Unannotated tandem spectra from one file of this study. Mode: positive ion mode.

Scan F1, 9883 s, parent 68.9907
40.9870:23,42.0357:100,55.9346:34,66.0219:25

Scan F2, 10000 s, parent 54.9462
40.0310:38,54.9459:100

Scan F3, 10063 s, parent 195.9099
53.9398:29,55.9350:59,57.0720:24,132.9058:13,133.8828:12,133.9099:100,136.8931:17,149.9070:82,149.9787:16

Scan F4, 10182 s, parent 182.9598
42.0341:3,51.9411:34,56.9421:38,67.0531:34,67.9338:23,84.9373:18,93.9734:48,96.9368:93,97.9456:100,97.9683:35,108.9623:9,110.0995:37,120.9530:66,123.9447:16,132.9057:17,140.9584:10,141.9540:9,153.0682:14,169.8946:10

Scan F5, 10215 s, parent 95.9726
51.9854:11,54.0414:70,54.9466:100,78.0325:13

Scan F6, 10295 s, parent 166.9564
60.9857:13,69.0349:9,69.0699:9,72.9372:7,78.9831:20,104.9580:100,107.0458:7,120.9537:75,121.0278:18,124.0488:6,132.9018:10,134.9068:11,148.9491:10,149.9050:9,166.9540:12

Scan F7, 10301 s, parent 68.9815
41.0391:100,42.0335:7,65.9665:55

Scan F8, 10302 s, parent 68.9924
42.0352:100,65.9654:86,65.9886:3,68.9954:58

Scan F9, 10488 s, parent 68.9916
40.9860:30,41.0387:100,42.0334:59

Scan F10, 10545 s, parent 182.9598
52.9476:10,56.9440:5,56.9640:6,57.0709:20,67.9331:15,70.0379:16,79.9430:8,85.9468:20,93.0338:10,93.9741:48,96.9370:100,97.9420:22,98.0208:10,113.9366:6,122.9470:9,124.8935:23,137.9647:15,138.9614:21,140.9568:16,141.9548:14,164.9564:5

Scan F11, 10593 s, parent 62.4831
44.0110:3,45.0161:100

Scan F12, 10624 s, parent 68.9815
40.9869:13,41.0386:58,65.9658:100,65.9978:3

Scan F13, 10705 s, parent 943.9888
863.7570:7,866.6228:14,866.7020:1,872.6296:1,943.9858:100

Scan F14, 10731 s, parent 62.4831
45.0181:100

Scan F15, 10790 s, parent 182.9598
52.9470:28,56.9430:3,61.0283:3,76.9315:3,85.9425:14,93.9739:58,96.9380:100,97.0758:13,97.9447:92,97.9697:10,113.9385:6,120.9510:23,122.9463:24,136.0714:13,137.9656:34,140.9558:14,164.9221:22

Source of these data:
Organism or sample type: Homo sapiens
Mass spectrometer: 6545 Q-TOF LC/MS
Study: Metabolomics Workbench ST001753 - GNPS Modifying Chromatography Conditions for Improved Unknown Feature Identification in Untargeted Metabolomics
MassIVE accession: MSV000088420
